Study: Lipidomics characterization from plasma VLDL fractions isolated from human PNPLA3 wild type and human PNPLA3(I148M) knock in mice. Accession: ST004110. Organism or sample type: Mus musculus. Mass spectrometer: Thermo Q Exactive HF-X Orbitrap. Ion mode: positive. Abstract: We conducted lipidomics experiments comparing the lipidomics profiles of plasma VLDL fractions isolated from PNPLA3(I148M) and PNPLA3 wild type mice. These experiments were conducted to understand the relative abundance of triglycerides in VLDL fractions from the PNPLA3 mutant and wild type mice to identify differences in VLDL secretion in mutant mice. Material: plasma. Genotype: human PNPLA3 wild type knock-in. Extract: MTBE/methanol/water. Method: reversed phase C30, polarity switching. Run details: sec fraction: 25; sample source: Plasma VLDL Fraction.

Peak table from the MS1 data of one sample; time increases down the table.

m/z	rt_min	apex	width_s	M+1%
217.1197	24.30	1.7e5	51	-
232.1655	24.30	1.5e5	16	-
310.1122	24.30	1.4e5	17	-
275.1466	24.30	1.4e5	10	-
202.1438	24.32	2.4e5	173	-
327.3006	24.32	1.6e5	6	-
250.1297	24.32	1.6e5	12	-
252.1811	24.32	1.5e5	7	-
320.1463	24.33	1.6e5	11	-
215.1755	24.35	2.2e5	148	-
453.3253	24.35	1.7e5	31	-
1155.1556	24.36	1.6e5	8	-
343.2456	24.38	2.4e5	145	-
309.2034	24.38	2.1e5	93	-
667.6627	24.38	1.8e5	62	-
225.2073	24.38	1.8e5	18	-
354.2849	24.38	1.5e5	15	-
210.1043	24.38	1.4e5	4	-
469.3932	24.39	1.8e5	32	-
1042.0275	24.39	1.8e5	38	-
815.7172	24.39	1.6e5	22	-
243.0194	24.39	1.5e5	9	-
278.1601	24.41	2.0e5	126	-
311.2079	24.41	1.6e5	18	-
256.2272	24.41	1.6e5	7	-
689.6436	24.41	1.5e5	36	-
224.8303	24.41	1.5e5	8	-
948.9302	24.42	1.8e5	16	-
215.1390	24.43	1.5e5	8	-
254.1610	24.45	1.8e5	40	-
993.0676	24.45	1.7e5	58	-
275.1466	24.45	1.5e5	15	-
786.6843	24.46	4.9e5	132	-
301.1262	24.46	1.9e5	140	-
658.5106	24.46	1.8e5	65	-
321.2644	24.46	1.7e5	24	-
266.2228	24.46	1.5e5	6	-
276.1568	24.46	1.4e5	13	-
584.4739	24.46	1.4e5	14	-
801.4948	24.48	1.7e5	37	-
757.6934	24.48	1.5e5	23	-
339.2503	24.48	1.4e5	19	-
313.1167	24.49	2.8e5	242	-
1126.1217	24.49	2.1e5	145	88
452.3581	24.49	1.9e5	59	-
235.1176	24.49	1.9e5	81	-
235.1915	24.49	1.6e5	16	-
233.1009	24.49	1.6e5	17	-
252.1451	24.49	1.4e5	27	-
278.2690	24.49	1.4e5	13	-
339.2139	24.49	1.4e5	7	-
264.1811	24.49	1.4e5	6	-
1021.0991	24.51	1.7e5	21	82
224.1501	24.51	1.7e5	35	-
413.3237	24.51	1.5e5	17	-
293.1970	24.51	1.5e5	26	-
496.3849	24.51	1.4e5	20	-
279.1576	24.51	1.4e5	14	-
688.6399	24.52	5.9e5	135	-
215.1254	24.52	5.2e5	146	-
248.1353	24.52	2.9e5	238	-
547.2889	24.52	2.1e5	38	-
320.2558	24.52	1.9e5	32	-
325.2598	24.52	1.7e5	22	-
257.1141	24.52	1.7e5	9	-
257.1360	24.52	1.7e5	57	-
381.3405	24.52	1.6e5	7	-
563.5337	24.52	1.6e5	12	-
354.2850	24.52	1.4e5	11	-
875.7563	24.52	1.4e5	13	-
407.3346	24.52	1.4e5	7	-
705.6389	24.54	6.9e5	134	-
986.8897	24.54	3.6e5	129	-
245.1361	24.54	1.7e5	15	-
309.1671	24.54	1.6e5	8	-
752.6360	24.54	1.5e5	7	-
466.3752	24.54	1.4e5	8	-
212.1758	24.55	1.6e5	19	-
276.1068	24.57	4.5e5	146	-
283.2243	24.57	3.6e5	147	-
263.0815	24.57	1.8e5	74	-
293.1720	24.57	1.7e5	37	-
477.4785	24.57	1.6e5	16	-
295.1510	24.57	1.6e5	27	-
743.6779	24.58	1.5e5	11	-
341.2298	24.60	1.7e5	15	-
288.1300	24.60	1.5e5	12	-
722.5894	24.61	5.5e5	145	-
339.1389	24.61	4.5e5	221	-
989.8626	24.61	3.1e5	131	-
270.1424	24.61	2.6e5	144	-
335.2189	24.61	1.7e5	52	-
367.1708	24.61	1.6e5	11	-
201.1234	24.61	1.5e5	20	-
259.1400	24.62	2.7e5	153	-
735.6381	24.62	2.0e5	125	-
285.1921	24.62	1.5e5	9	-
551.2409	24.64	3.3e5	133	-
266.1965	24.64	2.0e5	97	-
209.1649	24.64	1.9e5	28	-
1070.0587	24.65	2.6e5	189	-
965.0368	24.65	1.6e5	6	-
600.4685	24.65	1.5e5	22	-
254.1610	24.65	1.5e5	7	-
265.1269	24.67	2.4e5	145	-
1098.0900	24.67	2.2e5	148	-
469.3932	24.67	1.9e5	32	-
761.6707	24.68	3.0e5	127	-
969.8901	24.68	1.5e5	29	-
249.0959	24.68	1.4e5	11	-
341.1117	24.70	2.3e5	197	-
245.1361	24.70	1.7e5	10	-
224.8307	24.70	1.7e5	22	-
409.3716	24.70	1.7e5	9	-
310.1120	24.70	1.4e5	23	-
321.1666	24.70	1.4e5	7	-
409.3121	24.71	3.7e5	144	-
272.1856	24.71	1.7e5	6	-
429.3187	24.71	1.6e5	24	-
279.1063	24.73	3.9e5	228	-
740.5777	24.73	2.4e5	134	-
669.6283	24.73	2.1e5	46	-
339.2138	24.73	1.7e5	12	-
340.3322	24.74	2.2e5	129	-
228.1456	24.74	1.7e5	29	-
251.1252	24.74	1.6e5	37	-
419.3149	24.74	1.5e5	8	-
293.2084	24.74	1.5e5	28	-
406.3291	24.76	4.7e5	145	33
659.6044	24.76	2.8e5	134	-
990.8660	24.76	2.3e5	132	-
740.7015	24.76	1.6e5	23	-
277.2020	24.76	1.5e5	17	-
303.2539	24.76	1.5e5	14	-
1043.0292	24.76	1.4e5	7	-
218.1081	24.77	1.5e5	14	-
787.6876	24.79	2.5e5	112	-
257.1722	24.79	1.5e5	6	-
922.9169	24.79	1.5e5	6	-
443.1830	24.80	4.3e5	134	-
212.1757	24.80	2.2e5	27	-
212.1395	24.81	1.6e5	10	-
475.3934	24.81	1.4e5	10	-
261.1961	24.83	1.8e5	50	-
215.1391	24.83	1.4e5	8	-
668.6178	24.84	1.8e5	43	-
295.1513	24.84	1.6e5	16	-
875.7559	24.84	1.4e5	15	-
705.5910	24.86	3.2e5	65	-
437.1934	24.86	2.8e5	134	-
483.2720	24.86	2.5e5	142	-
275.1467	24.86	1.7e5	10	-
408.3322	24.86	1.6e5	60	-
1155.1549	24.86	1.4e5	5	-
321.2643	24.87	1.8e5	21	-
229.1047	24.89	2.0e5	43	-
271.1764	24.89	1.8e5	23	-
293.1969	24.89	1.7e5	19	-
407.3347	24.89	1.5e5	5	-
322.2717	24.89	1.4e5	7	-
1098.0893	24.90	2.5e5	24	-
549.5378	24.90	1.8e5	8	-
584.4738	24.90	1.5e5	19	-
985.8844	24.92	7.0e5	271	-
231.1202	24.92	2.2e5	131	-
323.2188	24.92	1.7e5	12	-
830.7101	24.92	1.6e5	15	-
524.3674	24.92	1.6e5	13	-
381.3403	24.92	1.6e5	7	-
533.5412	24.92	1.5e5	10	-
332.1487	24.92	1.5e5	14	-
378.3210	24.93	2.1e5	32	-
686.6557	24.95	1.8e5	125	-
310.2351	24.96	6.8e5	145	-
546.2854	24.96	4.2e5	149	-
444.3237	24.96	2.2e5	139	-
440.3138	24.96	1.8e5	56	-
272.1855	24.96	1.7e5	27	-
430.3642	24.96	1.5e5	12	-
1154.1523	24.96	1.5e5	15	-
233.1009	24.97	1.4e5	9	-
739.5719	24.99	4.6e5	134	-
726.6115	24.99	3.1e5	89	-
240.1706	24.99	2.1e5	177	-
420.3320	24.99	1.9e5	6	-
746.6607	24.99	1.9e5	17	-
293.1718	24.99	1.8e5	8	-
743.6780	25.00	1.6e5	16	-
212.1395	25.00	1.6e5	11	-
232.1655	25.02	1.9e5	38	-
477.4779	25.02	1.4e5	19	-
313.9962	25.03	1.9e5	55	-
240.1530	25.03	1.7e5	10	-
453.3981	25.03	1.6e5	26	-
278.2689	25.03	1.6e5	13	-
368.3159	25.03	1.6e5	4	-
335.9782	25.03	1.4e5	11	-
517.2565	25.05	5.1e5	136	-
203.1503	25.05	1.5e5	7	-
266.1474	25.06	1.8e5	27	-
